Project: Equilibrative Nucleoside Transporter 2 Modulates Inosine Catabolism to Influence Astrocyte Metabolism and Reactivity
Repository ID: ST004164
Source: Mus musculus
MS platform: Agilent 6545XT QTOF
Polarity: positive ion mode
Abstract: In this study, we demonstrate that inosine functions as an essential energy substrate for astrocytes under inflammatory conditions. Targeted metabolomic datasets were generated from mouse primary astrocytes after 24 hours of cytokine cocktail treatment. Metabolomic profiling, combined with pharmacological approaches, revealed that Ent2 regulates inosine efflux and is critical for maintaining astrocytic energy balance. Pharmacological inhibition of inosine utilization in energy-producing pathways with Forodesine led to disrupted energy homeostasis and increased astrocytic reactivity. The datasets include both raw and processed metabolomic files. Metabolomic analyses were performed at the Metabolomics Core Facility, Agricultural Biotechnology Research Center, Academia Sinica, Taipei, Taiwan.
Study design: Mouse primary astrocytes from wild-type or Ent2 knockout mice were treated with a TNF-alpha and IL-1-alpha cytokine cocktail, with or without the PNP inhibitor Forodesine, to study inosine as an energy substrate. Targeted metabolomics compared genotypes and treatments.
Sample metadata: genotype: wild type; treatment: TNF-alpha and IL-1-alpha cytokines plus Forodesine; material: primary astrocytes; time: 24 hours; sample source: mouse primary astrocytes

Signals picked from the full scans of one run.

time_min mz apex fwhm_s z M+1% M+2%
13.19 124.076 6.7e2 4 - - -
13.19 155.070 5.3e2 182 - - -
13.19 131.163 2.9e2 4 - - -
13.19 130.142 2.5e2 2 - - -
13.21 102.091 3.2e2 13 - - -
13.22 159.168 3.3e2 8 - - -
13.22 112.095 5.0e2 101 - - -
13.22 100.082 4.8e2 70 - - -
13.23 245.197 3.5e2 4 - - -
13.25 119.086 5.1e2 165 - - -
13.26 101.060 5.6e2 93 - - -
13.27 117.110 8.4e2 66 - - -
13.27 180.102 3.2e2 10 - - -
13.27 152.070 5.4e2 111 - - -
13.27 152.107 3.3e2 14 - - -
13.27 181.132 2.7e2 3 - - -
13.28 88.112 3.0e2 12 - - -
13.29 85.084 3.5e2 8 - - -
13.30 125.071 5.7e2 136 - - -
13.30 181.125 3.5e2 3 - - -
13.30 141.091 3.1e2 8 - - -
13.31 128.070 3.3e2 4 - - -
13.32 111.044 3.1e2 12 - - -
13.32 185.118 3.0e2 13 - - -
13.32 429.240 3.0e2 6 - - -
13.32 131.163 2.7e2 7 - - -
13.33 169.133 4.1e2 42 - - -
13.33 114.092 2.7e2 13 - - -
13.35 170.118 3.9e2 24 - - -
13.36 198.196 3.2e2 5 - - -
13.37 184.180 3.9e2 31 - - -
13.37 110.096 3.7e2 11 - - -
13.38 193.121 3.5e2 12 - - -
13.38 213.992 2.8e2 3 - - -
13.39 137.097 4.2e2 7 - - -
13.43 108.044 3.8e2 24 - - -
13.44 123.116 3.2e2 4 - - -
13.44 102.091 3.0e2 11 - - -
13.46 213.992 2.5e2 5 - - -
13.47 180.102 4.0e2 23 - - -
13.47 108.080 4.1e2 19 - - -
13.48 124.076 6.4e2 3 - - -
13.48 128.070 3.8e2 9 - - -
13.48 136.062 3.7e2 6 - - -
13.48 198.196 2.9e2 6 - - -
13.48 250.986 2.5e2 4 - - -
13.50 211.134 3.3e2 10 - - -
13.52 109.064 4.9e2 4 - - -
13.53 413.265 3.6e2 32 - - -
13.53 152.107 3.3e2 15 - - -
13.54 55.054 4.4e2 8 - - -
13.55 176.875 3.0e2 7 - - -
13.56 124.086 6.1e2 99 - - -
13.57 118.122 4.2e2 72 - - -
13.57 111.044 3.0e2 8 - - -
13.58 146.926 3.0e2 7 - - -
13.58 304.898 2.8e2 7 - - -
13.58 193.121 2.5e2 5 - - -
13.59 195.123 4.8e2 48 - - -
13.60 138.128 3.3e2 21 - - -
13.60 95.060 2.8e2 4 - - -
13.61 202.106 3.0e2 4 - - -
13.61 213.992 2.3e2 4 - - -
13.62 123.116 3.4e2 13 - - -
13.63 306.857 3.2e2 6 - - -
13.64 110.060 3.2e2 12 - - -
13.65 85.065 3.7e2 6 - - -
13.65 463.316 3.0e2 9 - - -
13.66 102.091 2.4e2 3 - - -
13.67 109.064 3.8e2 5 - - -
13.68 128.070 3.2e2 3 - - -
13.73 123.054 3.9e2 4 - - -
13.73 111.044 3.5e2 9 - - -
13.73 372.830 2.7e2 6 - - -
13.74 124.076 7.1e2 19 - - -
13.74 105.954 4.5e2 137 - - -
13.75 211.134 3.6e2 2 - - -
13.75 85.065 2.7e2 4 - - -
13.78 109.064 4.5e2 12 - - -
13.78 107.086 3.8e2 9 - - -
13.79 88.112 4.5e2 29 - - -
13.79 245.197 3.3e2 11 - - -
13.80 153.091 4.0e2 6 - - -
13.81 393.286 4.5e2 30 - - -
13.82 115.076 4.1e2 3 - - -
13.82 108.080 3.8e2 11 - - -
13.84 82.065 4.4e2 54 - - -
13.85 449.358 2.9e2 8 - - -
13.85 214.179 2.7e2 4 - - -
13.86 95.060 3.0e2 8 - - -
13.87 110.096 3.7e2 29 - - -
13.87 146.926 3.3e2 5 - - -
13.87 239.127 3.0e2 4 - - -
13.87 123.055 2.9e2 4 - - -
13.88 195.123 4.3e2 43 - - -
13.91 123.117 3.2e2 3 - - -
13.92 96.080 4.0e2 14 - - -
13.92 183.102 3.2e2 10 - - -
13.92 483.414 2.6e2 4 - - -
13.93 79.054 3.5e2 16 - - -
